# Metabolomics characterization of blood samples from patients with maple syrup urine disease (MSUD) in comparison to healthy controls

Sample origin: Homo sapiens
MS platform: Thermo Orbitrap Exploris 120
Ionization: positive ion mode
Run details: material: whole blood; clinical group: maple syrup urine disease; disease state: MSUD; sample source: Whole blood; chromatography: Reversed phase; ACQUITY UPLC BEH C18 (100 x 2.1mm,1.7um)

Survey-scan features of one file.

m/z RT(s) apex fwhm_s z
96.5150 220 1.3e5 4 -
282.9103 220 3.4e5 5 -
108.0231 220 2.9e5 5 -
105.0164 220 2.0e5 6 -
91.0087 220 1.8e5 1 -
171.9847 220 1.7e5 3 -
177.0870 220 1.4e5 5 -
178.9907 220 3.5e5 5 -
115.0157 220 2.5e5 3 -
190.9791 220 2.3e5 5 -
149.9880 220 2.3e5 6 -
266.9380 220 2.3e5 6 -
93.5040 220 2.0e5 2 -
103.5079 220 1.9e5 2 -
140.9513 220 1.3e5 5 -
116.5243 221 7.0e5 5 -
149.9528 221 1.2e5 2 -
167.9985 221 1.1e6 6 -
181.9959 221 2.0e5 4 -
137.0375 221 1.6e5 4 -
126.9721 221 6.2e5 7 -
125.5296 221 2.9e5 5 -
168.9987 221 1.4e5 5 -
175.0124 222 2.6e5 12 -
173.0301 222 2.4e5 15 -
349.0544 222 2.8e5 16 -
90.0085 222 1.5e5 6 -
307.0832 223 5.3e5 7 2
138.4801 223 1.8e5 10 -
714.3097 223 1.7e5 4 -
779.1556 223 1.5e5 3 -
199.0294 224 1.4e5 12 -
158.0029 224 6.7e5 19 -
99.0139 225 2.6e5 3 -
349.0176 225 1.6e5 26 -
933.0005 225 1.3e5 5 -
342.0150 226 2.2e5 5 -
172.9563 226 2.0e5 9 -
612.6229 226 1.3e5 2 -
302.0196 227 1.5e5 22 -
660.0566 227 4.9e5 6 -
99.0139 227 2.3e5 1 -
201.9757 227 1.5e5 3 -
714.8937 227 1.1e6 11 -
932.8840 227 1.3e5 1 -
780.2486 228 1.2e5 2 -
779.7925 228 9.4e5 13 -
659.6710 228 5.7e5 12 -
714.3926 228 4.3e5 6 -
99.0139 228 2.5e5 2 -
779.7015 228 1.4e6 16 -
714.5598 228 1.1e6 13 -
857.2702 228 9.8e5 13 -
714.4762 228 7.3e5 11 3
952.8563 228 6.6e5 8 -
780.0660 228 3.0e5 5 -
91.0060 228 2.9e5 13 -
659.8252 229 7.1e5 6 -
714.9773 229 6.4e5 11 -
933.1792 229 1.5e5 2 -
780.1569 229 1.4e5 10 -
612.7667 229 1.4e5 4 -
350.9325 229 1.3e5 14 -
857.7711 229 5.0e5 11 -
779.9747 229 4.5e5 11 -
185.9834 229 2.8e5 15 -
881.2789 229 1.3e5 2 -
714.6433 229 1.3e6 12 -
952.4107 229 7.6e5 12 -
659.5939 229 4.0e5 6 -
367.9913 229 3.3e5 25 -
660.1337 229 2.6e5 9 -
952.1881 229 2.5e5 2 -
659.5169 229 1.8e5 7 -
612.6235 229 1.2e5 3 -
705.2230 229 1.2e5 5 -
157.9885 230 4.3e5 13 -
953.0790 230 2.8e5 10 -
714.3089 230 1.6e5 8 1
779.5193 230 1.6e6 11 -
779.4282 230 1.3e6 13 -
659.9024 230 8.0e5 6 -
779.2459 230 4.9e5 7 -
83.0605 230 2.1e5 20 -
715.2281 230 1.4e5 4 -
855.8679 230 1.4e5 4 -
100.0114 230 1.6e6 16 -
714.7268 230 1.6e6 9 -
779.3370 230 8.5e5 12 -
952.2996 230 4.7e5 10 3
176.0134 230 1.7e5 29 -
933.0609 231 1.4e5 4 -
659.9794 231 4.3e5 11 -
715.0610 231 4.1e5 9 -
952.9677 231 4.0e5 12 -
932.9413 231 1.9e5 4 -
301.9759 231 1.6e5 18 -
116.9621 231 1.7e5 12 -
705.1392 231 1.3e5 6 -
933.1183 231 1.6e5 10 -
264.9433 231 1.4e5 21 -
857.3705 232 1.3e6 12 -
857.0696 232 3.4e5 7 -
344.0140 232 2.2e5 21 -
606.9204 232 9.4e5 36 -
347.0128 232 3.6e5 24 1
145.0353 232 1.7e5 47 -
322.4892 232 1.5e5 14 -
715.1442 232 2.8e5 6 -
202.0777 233 1.6e6 20 -
607.9237 233 1.4e5 27 1
227.9828 233 1.4e5 20 -
953.3010 233 1.3e5 1 -
301.4741 233 1.1e6 20 -
321.9874 233 8.4e5 16 -
186.9562 233 8.0e5 24 1
199.9879 233 7.7e5 25 -
136.0619 234 1.8e5 38 -
245.9354 235 1.4e5 20 -
257.4434 235 2.6e5 14 -
112.5197 235 1.5e5 2 -
99.0139 235 1.4e5 7 -
169.9773 235 1.6e5 22 -
81.5206 236 1.7e6 3 -
261.4910 237 3.4e5 18 -
343.4503 237 1.3e5 24 -
237.4317 238 1.4e5 23 2
236.9302 238 1.6e6 15 1
171.9930 239 5.7e5 34 -
99.5125 240 1.5e6 1 -
81.5207 244 1.6e6 2 -
99.5125 245 1.5e6 2 -
81.5207 245 1.5e6 3 -
82.5372 247 1.4e6 9 -
99.5125 247 1.6e6 5 -
99.0139 248 1.3e5 2 -
81.5207 248 1.4e6 2 -
91.0277 248 2.6e5 2 -
118.0864 250 5.7e5 5 -
81.5207 251 1.4e6 6 -
289.9661 252 2.2e5 52 -
99.5125 253 1.6e6 4 -
98.5122 255 1.7e6 3 -
83.0376 255 1.4e5 7 -
81.5207 256 1.2e6 5 -
202.0777 257 1.4e6 17 -
118.0864 257 5.7e5 10 -
99.5125 259 1.6e6 4 -
79.0179 260 1.1e6 12 -
98.5122 262 1.3e6 25 -
99.5125 263 1.6e6 1 -
99.5125 265 1.6e6 2 -
81.5207 265 1.1e6 4 -
83.0376 265 1.2e5 4 -
81.5207 268 1.1e6 17 -
83.0377 270 1.4e5 3 -
202.0777 270 1.4e6 6 -
99.5125 271 1.6e6 6 -
83.0376 271 1.2e5 5 -
99.5125 275 1.6e6 2 -
70.0126 275 7.5e5 27 -
83.0376 276 1.3e5 5 -
79.0179 277 1.5e6 3 -
99.5125 278 1.6e6 3 -
236.9302 280 8.5e5 5 -
79.0179 280 1.7e6 5 -
99.5125 284 1.6e6 2 -
79.0179 285 1.7e6 2 -
99.5125 286 1.5e6 2 -
99.5125 288 1.5e6 3 -
70.0126 291 8.6e5 7 -
70.0126 295 8.7e5 5 -
